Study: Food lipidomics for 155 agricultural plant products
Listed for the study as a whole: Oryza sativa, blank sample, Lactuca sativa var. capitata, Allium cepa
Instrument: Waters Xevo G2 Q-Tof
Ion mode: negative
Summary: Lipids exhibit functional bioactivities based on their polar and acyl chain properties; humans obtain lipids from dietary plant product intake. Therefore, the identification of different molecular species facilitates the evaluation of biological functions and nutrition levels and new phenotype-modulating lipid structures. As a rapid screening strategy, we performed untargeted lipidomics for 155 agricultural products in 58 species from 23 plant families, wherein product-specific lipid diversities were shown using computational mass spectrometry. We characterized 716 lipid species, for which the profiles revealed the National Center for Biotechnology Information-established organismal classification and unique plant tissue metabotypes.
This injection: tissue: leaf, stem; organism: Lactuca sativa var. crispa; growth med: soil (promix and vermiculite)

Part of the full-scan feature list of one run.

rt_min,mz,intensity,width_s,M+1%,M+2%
10.42,938.555,5.4e2,1,-,-
10.42,691.433,4.4e2,2,-,-
10.42,937.529,2.8e2,3,-,-
10.43,672.476,3.6e2,2,-,-
10.43,322.716,2.1e2,2,-,-
10.44,124.056,1.6e2,2,-,-
10.45,694.463,3.8e2,3,-,-
10.46,127.052,1.7e2,5,-,-
10.47,698.474,6.1e2,2,-,-
10.47,694.453,4.1e2,2,-,-
10.48,106.042,3.1e2,3,-,-
10.48,672.474,7.2e2,1,-,-
10.49,731.439,1.6e2,1,-,-
10.49,144.879,3.3e2,2,-,-
10.49,187.942,2.8e2,2,-,-
10.49,142.882,1.9e2,2,-,-
10.51,669.442,6.2e2,3,-,-
10.51,158.973,6.9e2,2,-,-
10.51,669.454,6.2e2,4,-,-
10.51,142.886,2.0e2,1,-,-
10.52,124.051,1.6e2,5,-,-
10.52,144.884,2.0e2,1,-,-
10.52,201.955,1.9e2,2,-,-
10.53,769.431,2.0e2,2,-,-
10.53,134.038,2.8e2,2,-,-
10.53,816.399,2.2e2,3,-,-
10.53,754.426,1.7e2,2,-,-
10.54,180.842,7.2e2,4,-,-
10.54,694.459,4.0e2,1,-,-
10.54,136.055,2.4e2,1,-,-
10.54,123.055,2.2e2,3,-,-
10.54,106.040,1.8e2,1,-,-
10.54,197.806,1.6e2,1,-,-
10.57,937.531,3.7e2,2,-,-
10.57,322.715,3.5e2,3,-,-
10.57,195.812,2.7e2,2,-,-
10.57,672.464,7.0e2,6,-,-
10.57,951.505,5.4e2,2,-,-
10.57,142.886,2.0e2,2,-,-
10.57,123.059,2.8e2,4,-,-
10.58,758.456,2.2e2,6,-,-
10.58,158.980,5.6e2,3,-,-
10.58,144.883,4.4e2,2,-,-
10.58,109.036,4.2e2,1,-,-
10.59,673.476,3.4e2,5,-,-
10.59,938.536,3.9e2,1,-,-
10.59,142.882,2.3e2,4,-,-
10.59,692.440,1.6e2,3,-,-
10.60,187.950,3.4e2,1,-,-
10.60,697.485,3.8e2,2,-,-
10.60,756.442,1.8e2,2,-,-
10.61,199.807,2.8e2,3,-,-
10.61,106.039,1.8e2,3,-,-
10.62,144.881,2.9e2,1,-,-
10.62,673.467,3.9e2,2,-,-
10.62,759.452,2.1e2,2,-,-
10.63,937.542,4.2e2,2,-,-
10.63,734.465,2.9e2,4,-,-
10.63,756.437,2.6e2,2,-,-
10.64,780.440,2.4e2,2,-,-
10.65,669.457,6.1e2,2,35,-
10.65,320.713,3.0e2,2,-,-
10.66,670.447,3.6e2,4,-,-
10.66,182.837,1.7e2,1,-,-
10.66,322.709,1.8e2,2,-,-
10.67,187.940,2.2e2,2,-,-
10.67,146.969,1.9e2,1,-,-
10.67,148.053,3.6e2,2,-,-
10.67,673.479,4.2e2,3,-,-
10.67,769.433,1.9e2,2,-,-
10.68,197.809,2.4e2,2,-,-
10.68,124.053,2.3e2,2,-,-
10.69,697.480,5.5e2,7,-,-
10.69,691.433,3.8e2,2,-,-
10.69,144.879,3.0e2,1,-,-
10.69,123.056,4.8e2,1,-,-
10.70,231.929,1.7e2,1,-,-
10.70,669.447,7.3e2,11,-,-
10.70,672.468,6.6e2,5,-,-
10.70,793.430,3.9e2,1,-,-
10.70,142.887,3.1e2,2,-,-
10.71,195.808,1.8e2,2,-,-
10.72,187.945,1.8e2,3,-,-
10.72,669.457,6.5e2,2,-,-
10.72,158.972,5.7e2,1,-,-
10.72,698.485,2.3e2,1,-,-
10.72,951.520,1.8e2,3,-,-
10.73,127.053,2.0e2,2,-,-
10.74,485.291,2.2e2,2,-,-
10.74,100.938,6.2e2,2,-,-
10.74,696.461,4.8e2,3,-,-
10.74,146.967,1.7e2,1,-,-
10.75,692.437,4.1e2,1,-,-
10.75,136.054,2.3e2,5,-,-
10.75,158.975,5.8e2,5,-,-
10.75,157.934,2.1e2,3,-,-
10.75,780.448,1.7e2,1,-,-
10.75,182.835,1.6e2,2,-,-
10.75,123.056,3.2e2,2,-,-
10.75,673.468,2.9e2,4,-,-
10.75,756.447,2.7e2,3,-,-
10.75,769.427,2.5e2,3,-,-
10.76,697.473,4.4e2,3,-,-
10.76,670.450,3.0e2,6,-,-
10.76,187.941,1.6e2,2,-,-
10.76,322.718,3.7e2,5,-,-
10.76,137.033,2.7e2,2,-,-
10.77,142.885,4.3e2,1,-,-
10.77,148.053,2.7e2,2,-,-
10.78,735.457,2.0e2,4,-,-
10.79,320.721,2.2e2,4,-,-
10.79,756.426,3.2e2,2,-,-
10.80,757.442,5.2e2,2,-,-
10.80,937.520,2.0e2,3,-,-
10.80,672.474,6.9e2,3,-,-
10.81,171.070,1.9e2,2,-,-
10.81,146.967,1.8e2,2,-,-
10.82,187.944,2.8e2,1,-,-
10.82,758.450,2.5e2,4,-,-
10.82,673.486,3.3e2,2,-,-
10.83,112.043,3.5e2,2,-,-
10.83,694.449,5.6e2,6,-,-
10.83,769.428,1.9e2,2,-,-
10.84,187.941,3.2e2,3,-,-
10.84,696.464,5.8e2,3,-,-
10.85,324.715,1.6e2,2,-,-
10.85,734.449,2.2e2,5,-,-
10.86,124.056,3.0e2,1,-,-
10.88,697.477,6.2e2,3,29,-
10.88,144.883,4.0e2,4,-,-
10.88,691.436,3.7e2,4,-,-
10.88,134.895,1.9e2,1,-,-
10.89,318.715,1.9e2,3,-,-
10.90,136.050,2.8e2,2,-,-
10.90,182.839,1.7e2,2,-,-
10.90,121.031,1.6e2,3,-,-
10.90,124.053,1.6e2,3,-,-
10.91,939.533,2.4e2,2,-,-
10.91,756.437,2.4e2,2,-,-
10.92,670.457,3.9e2,7,-,-
10.92,197.811,2.8e2,4,-,-
10.92,127.048,1.9e2,2,-,-
10.92,769.440,1.6e2,3,-,-
10.93,322.710,4.2e2,2,-,-
10.93,729.412,1.9e2,2,-,-
10.93,938.521,4.6e2,2,-,-
10.93,142.887,2.4e2,4,-,-
10.93,137.036,1.6e2,1,-,-
10.94,672.465,4.4e2,2,-,-
10.94,758.441,2.2e2,1,-,-
10.94,673.473,3.6e2,3,-,-
10.94,320.717,3.2e2,4,-,-
10.94,937.522,3.1e2,3,-,-
10.95,158.974,7.3e2,2,-,-
10.95,182.841,2.6e2,3,-,-
10.95,698.484,3.8e2,2,-,-
10.96,696.469,6.4e2,12,-,-
10.96,694.456,4.2e2,5,-,-
10.96,691.428,2.4e2,2,-,-
10.96,735.459,1.8e2,3,-,-
10.96,199.809,1.7e2,1,-,-
10.97,180.841,7.0e2,3,-,-
10.97,142.881,2.7e2,2,-,-
10.97,136.051,2.0e2,4,-,-
10.98,758.456,2.0e2,1,-,-
10.99,697.477,6.2e2,5,-,-
10.99,106.043,2.3e2,4,-,-
10.99,697.489,5.0e2,2,-,-
10.99,699.482,4.9e2,2,-,-
10.99,320.717,1.8e2,1,-,-
11.00,110.048,1.7e2,1,-,-
11.00,696.460,4.7e2,1,-,-
11.01,791.406,2.7e2,3,-,-
11.01,673.480,2.6e2,3,-,-
11.02,231.930,2.2e2,2,-,-
11.02,692.433,2.0e2,1,-,-
11.02,124.052,1.9e2,3,-,-
11.03,672.468,5.5e2,5,-,-
11.03,739.443,2.6e2,2,-,-
11.03,100.935,7.2e2,8,-,-
11.03,691.435,3.5e2,2,-,-
11.03,106.043,1.8e2,4,-,-
11.04,694.455,4.4e2,2,-,-
11.04,144.885,3.1e2,2,-,-
11.05,180.842,7.0e2,5,-,-
11.05,158.976,6.6e2,4,-,-
11.05,197.809,2.0e2,3,-,-
11.06,698.481,4.4e2,1,-,-
11.06,124.054,2.5e2,1,-,-
11.06,692.441,2.4e2,1,-,-
11.08,672.474,6.6e2,2,-,-
11.08,320.714,2.3e2,3,-,-
11.08,322.718,2.2e2,6,-,-
11.09,938.530,2.4e2,3,-,-
11.10,121.030,2.1e2,2,-,-
11.10,144.886,2.0e2,1,-,-
11.10,791.409,2.7e2,2,-,-
11.10,761.439,1.9e2,4,-,-
11.11,670.441,3.1e2,1,-,-
11.11,286.758,1.7e2,2,-,-
11.11,669.453,7.3e2,12,-,-
11.11,195.815,1.7e2,3,-,-
11.11,106.038,1.9e2,2,-,-
11.12,691.437,1.8e2,2,-,-
11.12,123.056,1.6e2,5,-,-
11.12,673.474,4.7e2,4,-,-
11.12,692.452,1.8e2,1,-,-
11.13,197.806,1.9e2,2,-,-
11.13,697.479,6.1e2,4,-,-
11.14,148.055,2.5e2,1,-,-
11.14,134.034,2.2e2,1,-,-
11.14,696.473,5.2e2,3,-,-
11.15,180.843,7.3e2,3,-,-
11.15,144.882,2.9e2,3,-,-
11.15,691.419,2.1e2,1,-,-
11.16,485.285,2.4e2,2,-,-
11.16,158.976,4.9e2,7,-,-
11.16,756.441,3.4e2,2,-,-
11.17,698.487,3.8e2,1,-,-
11.17,157.932,1.7e2,2,-,-
11.17,758.465,2.3e2,1,-,-
11.17,139.007,1.7e2,1,-,-
11.18,146.968,2.0e2,2,-,-
11.18,112.999,2.1e2,2,-,-
11.18,937.520,1.9e2,2,-,-
11.18,669.449,5.8e2,5,-,-
11.18,137.012,1.7e2,1,-,-
11.20,107.026,2.1e2,2,-,-
11.20,127.053,1.7e2,2,-,-
11.20,697.479,6.0e2,2,-,-
11.21,125.034,3.4e2,1,-,-
11.21,320.713,2.9e2,1,-,-
11.21,124.058,2.2e2,2,-,-
11.21,780.457,2.1e2,2,-,-
11.21,672.470,6.9e2,2,-,-
11.21,692.435,1.8e2,2,-,-
11.22,142.882,3.3e2,3,-,-
11.22,137.008,2.6e2,1,-,-
11.22,134.037,2.2e2,2,-,-
11.22,485.278,2.0e2,3,-,-
11.22,670.455,2.7e2,2,-,-
11.23,144.880,3.2e2,2,-,-
11.24,694.439,3.2e2,3,-,-
11.24,123.055,2.0e2,3,-,-
11.24,691.434,1.9e2,4,-,-
11.24,101.935,3.4e2,1,-,-
11.24,322.716,2.1e2,5,-,-
11.24,324.715,1.7e2,2,-,-
11.25,158.975,7.1e2,3,-,-
11.25,694.458,4.5e2,2,-,-
11.25,769.444,3.2e2,2,-,-
11.25,142.885,3.1e2,2,-,-
11.25,673.479,3.9e2,2,-,-
11.27,697.473,5.4e2,4,-,-
11.27,158.970,4.2e2,2,-,-
11.27,195.811,2.6e2,3,-,-
11.27,793.419,2.0e2,3,-,-
11.27,106.042,2.4e2,2,-,-
11.27,320.718,3.9e2,2,-,-
11.28,199.807,1.8e2,3,-,-
11.28,136.051,1.8e2,3,-,-
11.28,162.842,1.8e2,1,-,-
11.28,780.443,1.6e2,1,-,-
11.28,670.458,2.9e2,3,-,-
11.29,791.416,1.6e2,3,-,-
11.30,144.879,3.2e2,3,-,-
11.30,699.489,2.7e2,2,-,-
11.30,148.055,3.7e2,2,-,-
11.30,673.484,3.1e2,1,-,-
11.30,123.058,2.9e2,2,-,-
11.30,142.880,2.4e2,3,-,-
11.30,951.491,2.2e2,2,-,-
11.30,670.444,3.6e2,2,-,-
11.30,692.431,2.1e2,3,-,-
11.31,739.461,2.2e2,1,-,-
11.32,187.946,3.0e2,1,-,-
11.32,159.975,2.1e2,3,-,-
11.33,100.936,5.3e2,3,-,-
11.33,485.278,2.0e2,2,-,-
11.33,197.811,2.0e2,4,-,-
11.34,757.440,2.1e2,2,-,-
11.34,674.485,1.6e2,1,-,-
11.34,672.479,6.0e2,3,-,-
11.35,226.901,1.8e2,2,-,-
11.35,691.441,4.3e2,2,-,-
11.36,937.537,4.1e2,2,-,-
11.36,670.461,2.6e2,2,-,-
11.36,951.518,2.2e2,4,-,-
11.36,123.057,2.0e2,1,-,-
11.36,134.037,2.5e2,2,-,-
11.37,322.717,2.4e2,2,-,-
11.37,110.045,1.6e2,2,-,-
11.37,938.525,1.6e2,3,-,-
11.38,698.480,3.4e2,2,-,-
11.38,694.459,3.3e2,3,-,-
11.38,182.839,2.6e2,1,-,-
11.39,146.966,3.2e2,1,-,-
11.39,106.043,2.2e2,2,-,-
11.40,939.538,2.5e2,1,-,-
11.40,951.502,2.2e2,2,-,-
11.40,791.423,2.1e2,1,-,-
11.40,109.044,5.4e2,2,-,-
11.41,669.451,6.9e2,15,36,-
11.41,672.470,6.1e2,1,-,-
11.41,753.412,2.1e2,4,-,-
11.42,697.480,5.2e2,13,-,-
11.42,691.423,2.9e2,2,-,-
11.42,107.022,2.0e2,2,-,-
11.42,758.464,1.9e2,2,-,-
11.42,106.044,1.8e2,2,-,-
11.42,101.937,2.4e2,2,-,-
11.42,937.530,2.0e2,1,-,-
11.43,756.443,5.1e2,1,-,-
11.43,158.977,4.1e2,1,-,-
11.43,134.034,2.6e2,2,-,-
11.43,124.051,1.8e2,2,-,-
11.44,197.806,3.3e2,2,-,-
11.44,320.713,2.8e2,7,-,-
11.45,322.716,7.4e2,1,-,-
11.45,698.475,2.7e2,2,-,-
11.45,123.058,2.3e2,1,-,-
11.45,672.468,5.9e2,1,-,-
11.45,187.942,2.2e2,3,-,-
11.45,696.471,5.9e2,7,-,-
11.45,106.039,3.1e2,1,-,-
11.46,158.977,6.0e2,1,-,-
11.46,791.413,1.9e2,2,-,-
11.46,197.810,1.6e2,3,-,-
11.47,144.881,3.3e2,1,-,-
11.47,182.838,2.6e2,3,-,-
11.48,672.475,6.0e2,5,63,-
11.48,142.883,3.6e2,1,-,-
11.48,699.492,2.2e2,2,-,-
11.48,137.012,2.0e2,3,-,-
11.49,793.424,2.9e2,2,-,-
11.49,670.438,3.3e2,1,-,-
11.50,937.530,3.0e2,3,-,-
11.50,693.444,7.2e2,2,-,-
11.50,870.632,1.7e2,2,-,-
11.51,134.035,2.4e2,2,-,-
11.51,734.453,2.4e2,2,-,-
11.51,939.521,1.9e2,2,-,-
11.52,694.446,3.8e2,3,-,-
11.52,157.932,1.9e2,4,-,-
11.52,952.534,1.7e2,2,-,-
11.52,756.434,3.7e2,2,-,-
11.53,694.459,4.2e2,2,-,-
11.54,698.483,2.2e2,4,-,-
11.54,127.051,2.1e2,1,-,-
11.54,670.449,3.1e2,3,-,-
11.54,293.175,2.5e2,2,-,-
11.55,324.713,2.7e2,2,-,-
11.55,146.967,2.5e2,2,-,-
11.55,148.051,2.0e2,1,-,-
11.55,672.465,7.1e2,3,-,-
11.55,758.452,2.2e2,1,-,-
11.55,123.058,1.7e2,2,-,-
11.56,158.977,6.7e2,3,-,-
11.57,672.477,6.1e2,2,53,-
11.58,322.713,3.3e2,5,-,-
11.58,696.462,6.4e2,3,-,-
11.59,694.464,4.2e2,1,-,-
11.59,485.282,2.4e2,1,49,-
11.59,157.933,2.1e2,3,-,-
11.60,691.433,5.4e2,3,-,-
11.60,734.456,2.2e2,4,-,-
11.60,670.459,2.6e2,5,-,-
11.60,187.938,2.2e2,3,-,-
11.60,123.056,1.9e2,5,-,-
11.60,142.882,2.7e2,4,-,-
11.62,951.510,1.8e2,2,-,-
11.62,699.485,3.1e2,2,-,-
11.63,144.880,5.1e2,1,-,-
11.63,778.444,2.1e2,2,-,-
11.63,694.445,4.2e2,3,-,-
11.64,320.720,3.0e2,3,-,-
11.64,756.457,2.5e2,4,-,-
11.64,146.879,1.6e2,1,-,-
11.64,696.473,5.7e2,5,-,-
11.65,106.041,2.9e2,3,-,-
11.65,756.447,3.3e2,2,-,-
11.66,100.933,7.1e2,2,-,-
11.66,673.487,3.7e2,1,-,-
11.66,146.965,2.8e2,2,-,-
11.66,123.059,2.6e2,1,-,-
11.66,231.936,2.3e2,2,-,-
11.66,937.535,2.0e2,2,-,-
11.66,134.036,1.7e2,4,-,-
11.66,158.976,5.7e2,4,-,-
11.66,691.434,3.1e2,2,-,-
11.66,127.052,1.9e2,5,-,-
11.66,197.808,1.9e2,2,-,-
11.67,322.720,1.8e2,4,-,-
11.67,221.843,2.2e2,1,-,-
11.68,670.451,4.4e2,2,-,-
11.68,142.885,3.7e2,6,-,-
11.68,195.808,1.9e2,1,-,-
11.68,729.425,1.7e2,1,-,-
11.69,669.448,6.6e2,4,-,-
11.69,150.069,1.7e2,1,-,-
